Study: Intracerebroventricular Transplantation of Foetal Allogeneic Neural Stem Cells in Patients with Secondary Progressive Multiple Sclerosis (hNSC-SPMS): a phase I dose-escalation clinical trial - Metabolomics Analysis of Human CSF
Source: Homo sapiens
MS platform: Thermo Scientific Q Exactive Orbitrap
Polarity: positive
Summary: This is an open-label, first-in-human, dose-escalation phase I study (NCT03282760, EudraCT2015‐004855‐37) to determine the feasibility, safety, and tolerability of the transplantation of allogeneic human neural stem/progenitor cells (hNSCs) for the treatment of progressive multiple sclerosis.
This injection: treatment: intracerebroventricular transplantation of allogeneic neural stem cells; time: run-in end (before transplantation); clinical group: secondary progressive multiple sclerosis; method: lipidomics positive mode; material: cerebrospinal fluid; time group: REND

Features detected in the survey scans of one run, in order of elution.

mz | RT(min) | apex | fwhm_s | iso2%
271.066 | 1.89 | 1.4e5 | 7 | -
344.087 | 1.89 | 1.2e5 | 7 | -
319.299 | 1.89 | 1.1e5 | 15 | -
327.147 | 1.89 | 9.6e4 | 18 | -
248.987 | 1.89 | 8.4e4 | 7 | -
254.014 | 1.89 | 8.4e4 | 6 | -
198.204 | 1.89 | 6.3e4 | 27 | -
212.080 | 1.91 | 3.2e5 | 7 | -
250.055 | 1.91 | 3.1e5 | 12 | -
489.106 | 1.91 | 3.0e5 | 16 | -
287.097 | 1.91 | 2.6e5 | 11 | -
303.055 | 1.91 | 2.5e5 | 6 | -
252.148 | 1.91 | 2.1e5 | 7 | -
171.014 | 1.91 | 2.1e5 | 9 | -
345.067 | 1.91 | 2.1e5 | 9 | -
308.026 | 1.91 | 2.0e5 | 11 | -
192.980 | 1.91 | 1.9e5 | 9 | -
177.125 | 1.91 | 1.9e5 | 7 | -
230.998 | 1.91 | 1.9e5 | 12 | -
152.023 | 1.91 | 1.9e5 | 7 | -
289.076 | 1.91 | 1.8e5 | 10 | -
265.018 | 1.91 | 1.7e5 | 7 | -
153.003 | 1.91 | 1.5e5 | 6 | -
170.034 | 1.91 | 1.5e5 | 7 | -
290.058 | 1.91 | 1.5e5 | 13 | -
134.639 | 1.91 | 1.5e5 | 9 | -
268.089 | 1.91 | 1.4e5 | 7 | -
147.062 | 1.91 | 1.4e5 | 15 | -
235.118 | 1.91 | 1.4e5 | 6 | -
153.021 | 1.91 | 1.4e5 | 9 | -
526.432 | 1.91 | 1.3e5 | 9 | -
324.986 | 1.91 | 1.2e5 | 17 | -
193.016 | 1.91 | 1.2e5 | 6 | -
193.050 | 1.91 | 1.2e5 | 6 | -
438.615 | 1.91 | 1.1e5 | 6 | -
178.476 | 1.91 | 1.0e5 | 6 | -
291.056 | 1.91 | 9.1e4 | 6 | -
526.316 | 1.91 | 8.2e4 | 59 | -
171.031 | 1.91 | 8.1e4 | 7 | -
221.084 | 1.91 | 7.6e4 | 7 | -
326.094 | 1.91 | 7.4e4 | 13 | -
522.204 | 1.93 | 2.8e5 | 6 | -
238.078 | 1.93 | 2.0e5 | 12 | -
239.076 | 1.93 | 2.0e5 | 5 | -
482.404 | 1.93 | 1.1e5 | 12 | -
438.378 | 1.93 | 8.7e4 | 10 | -
545.080 | 1.93 | 8.7e4 | 10 | -
706.190 | 1.95 | 2.7e5 | 4 | -
709.148 | 1.95 | 1.6e5 | 5 | -
433.083 | 1.95 | 1.5e5 | 9 | -
487.167 | 1.98 | 3.2e5 | 5 | -
401.075 | 1.98 | 2.8e5 | 11 | -
561.097 | 1.98 | 2.7e5 | 7 | -
382.044 | 1.98 | 2.5e5 | 11 | -
491.125 | 1.98 | 1.9e5 | 5 | -
523.069 | 1.98 | 1.6e5 | 5 | -
357.300 | 1.98 | 1.1e5 | 9 | -
579.072 | 1.98 | 1.0e5 | 9 | -
263.237 | 2.00 | 2.8e5 | 7 | -
605.178 | 2.00 | 2.4e5 | 5 | 49
466.104 | 2.00 | 1.9e5 | 6 | -
471.060 | 2.00 | 1.3e5 | 9 | -
245.226 | 2.00 | 1.1e5 | 5 | -
334.311 | 2.00 | 1.1e5 | 5 | -
419.085 | 2.00 | 9.8e4 | 10 | -
361.007 | 2.00 | 8.2e4 | 5 | -
695.094 | 2.02 | 1.7e5 | 6 | -
531.274 | 2.02 | 1.5e5 | 7 | -
595.137 | 2.02 | 1.3e5 | 9 | -
302.245 | 2.02 | 1.0e5 | 6 | -
354.285 | 2.02 | 9.4e4 | 73 | -
285.298 | 2.02 | 8.3e4 | 10 | -
659.223 | 2.06 | 2.7e5 | 4 | -
644.208 | 2.06 | 1.9e5 | 5 | -
218.070 | 2.06 | 5.9e4 | 11 | -
279.147 | 2.06 | 5.7e4 | 6 | -
376.342 | 2.08 | 2.1e5 | 5 | -
711.574 | 2.08 | 1.9e5 | 14 | -
397.271 | 2.08 | 1.7e5 | 5 | -
267.268 | 2.08 | 9.4e4 | 5 | -
139.123 | 2.08 | 5.1e4 | 6 | -
427.303 | 2.10 | 3.0e5 | 5 | -
387.310 | 2.10 | 2.1e5 | 9 | -
542.102 | 2.10 | 1.3e5 | 7 | -
778.210 | 2.14 | 2.6e5 | 6 | -
370.897 | 2.14 | 1.3e5 | 15 | -
419.122 | 2.14 | 7.4e4 | 11 | -
554.535 | 2.16 | 2.4e5 | 6 | -
581.114 | 2.16 | 2.1e5 | 12 | -
610.238 | 2.16 | 1.8e5 | 10 | -
133.013 | 2.16 | 1.4e5 | 5 | -
612.217 | 2.16 | 1.4e5 | 10 | -
339.038 | 2.16 | 1.4e5 | 6 | -
266.989 | 2.16 | 1.1e5 | 11 | -
285.125 | 2.16 | 1.0e5 | 10 | -
283.039 | 2.16 | 9.4e4 | 10 | -
173.128 | 2.16 | 7.9e4 | 99 | -
210.120 | 2.16 | 5.3e4 | 10 | -
563.165 | 2.18 | 2.0e5 | 7 | -
554.543 | 2.18 | 1.8e5 | 10 | -
619.140 | 2.18 | 1.4e5 | 7 | -
329.035 | 2.18 | 1.3e5 | 11 | -
280.162 | 2.18 | 1.1e5 | 11 | -
283.054 | 2.18 | 1.0e5 | 11 | -
450.340 | 2.18 | 9.2e4 | 14 | -
489.309 | 2.18 | 9.0e4 | 12 | -
301.066 | 2.18 | 7.6e4 | 12 | -
148.065 | 2.18 | 7.6e4 | 10 | -
225.159 | 2.18 | 5.9e4 | 21 | -
743.549 | 2.20 | 3.1e5 | 6 | -
475.002 | 2.20 | 2.9e5 | 7 | -
441.225 | 2.20 | 2.7e5 | 9 | -
659.288 | 2.20 | 2.7e5 | 7 | -
655.194 | 2.20 | 2.6e5 | 6 | -
126.244 | 2.20 | 2.4e5 | 7 | -
473.333 | 2.20 | 2.2e5 | 7 | -
471.214 | 2.20 | 2.0e5 | 5 | -
239.237 | 2.20 | 2.0e5 | 7 | -
265.252 | 2.20 | 2.0e5 | 9 | -
506.087 | 2.20 | 1.8e5 | 14 | -
657.192 | 2.20 | 1.6e5 | 5 | -
507.065 | 2.20 | 1.6e5 | 7 | -
299.295 | 2.20 | 1.5e5 | 7 | -
381.167 | 2.20 | 1.5e5 | 11 | -
759.528 | 2.20 | 1.5e5 | 5 | -
526.095 | 2.20 | 1.4e5 | 12 | -
437.193 | 2.20 | 1.3e5 | 9 | -
257.247 | 2.20 | 1.3e5 | 7 | -
317.305 | 2.20 | 1.1e5 | 9 | -
435.269 | 2.20 | 1.1e5 | 11 | -
594.068 | 2.20 | 8.3e4 | 9 | -
489.224 | 2.20 | 8.3e4 | 12 | -
489.091 | 2.20 | 7.5e4 | 7 | -
435.256 | 2.22 | 3.0e5 | 12 | -
399.178 | 2.22 | 1.4e5 | 16 | -
572.149 | 2.22 | 1.1e5 | 5 | -
375.248 | 2.22 | 9.3e4 | 6 | -
685.186 | 2.24 | 3.2e5 | 4 | -
730.244 | 2.24 | 3.2e5 | 5 | -
644.188 | 2.26 | 1.8e5 | 9 | -
731.166 | 2.26 | 1.4e5 | 7 | -
535.199 | 2.28 | 3.1e5 | 5 | -
238.078 | 2.28 | 2.6e5 | 5 | -
360.324 | 2.28 | 2.2e5 | 4 | -
181.071 | 2.28 | 1.8e5 | 6 | -
239.076 | 2.28 | 1.7e5 | 9 | -
379.282 | 2.28 | 1.4e5 | 12 | -
545.080 | 2.28 | 1.4e5 | 7 | -
450.114 | 2.28 | 1.3e5 | 15 | -
411.094 | 2.28 | 1.2e5 | 9 | -
689.163 | 2.30 | 2.6e5 | 7 | -
852.228 | 2.30 | 1.2e5 | 7 | -
893.256 | 2.30 | 1.1e5 | 7 | -
321.315 | 2.30 | 1.0e5 | 6 | -
326.964 | 2.32 | 3.2e5 | 7 | -
627.161 | 2.32 | 1.8e5 | 6 | -
462.147 | 2.32 | 1.8e5 | 16 | -
419.085 | 2.32 | 1.6e5 | 10 | -
709.146 | 2.32 | 1.0e5 | 5 | -
710.147 | 2.32 | 8.8e4 | 7 | -
408.117 | 2.32 | 7.0e4 | 24 | -
605.178 | 2.34 | 3.3e5 | 7 | -
401.075 | 2.34 | 3.0e5 | 10 | -
561.098 | 2.34 | 2.3e5 | 7 | -
360.027 | 2.34 | 2.2e5 | 11 | -
607.175 | 2.34 | 2.2e5 | 6 | -
606.180 | 2.34 | 2.2e5 | 6 | -
947.235 | 2.34 | 2.1e5 | 6 | -
382.044 | 2.34 | 2.0e5 | 6 | -
475.185 | 2.34 | 2.0e5 | 7 | -
491.125 | 2.34 | 1.9e5 | 6 | -
357.050 | 2.34 | 1.8e5 | 22 | -
433.047 | 2.34 | 1.7e5 | 7 | -
344.976 | 2.34 | 1.6e5 | 7 | -
361.025 | 2.34 | 1.6e5 | 7 | -
655.102 | 2.34 | 1.4e5 | 9 | -
415.341 | 2.36 | 1.2e5 | 10 | -
324.986 | 2.36 | 9.7e4 | 11 | -
334.310 | 2.36 | 8.5e4 | 11 | -
655.132 | 2.39 | 2.5e5 | 7 | -
627.749 | 2.39 | 1.6e5 | 9 | -
698.273 | 2.39 | 9.8e4 | 5 | -
782.188 | 2.41 | 2.8e5 | 5 | -
285.298 | 2.41 | 1.2e5 | 12 | -
457.283 | 2.45 | 2.6e5 | 7 | -
463.287 | 2.45 | 1.7e5 | 7 | -
483.272 | 2.45 | 1.6e5 | 7 | -
217.105 | 2.45 | 8.8e4 | 64 | -
376.342 | 2.47 | 2.1e5 | 6 | -
397.271 | 2.47 | 1.8e5 | 6 | -
597.114 | 2.47 | 1.1e5 | 19 | -
501.362 | 2.47 | 7.1e4 | 9 | -
267.268 | 2.47 | 6.1e4 | 5 | -
596.223 | 2.49 | 3.0e5 | 6 | 32
523.133 | 2.49 | 1.7e5 | 6 | -
619.097 | 2.49 | 9.9e4 | 5 | -
181.071 | 2.49 | 8.4e4 | 5 | -
651.102 | 2.51 | 2.0e5 | 6 | -
507.157 | 2.51 | 2.0e5 | 6 | -
579.196 | 2.51 | 1.8e5 | 8 | -
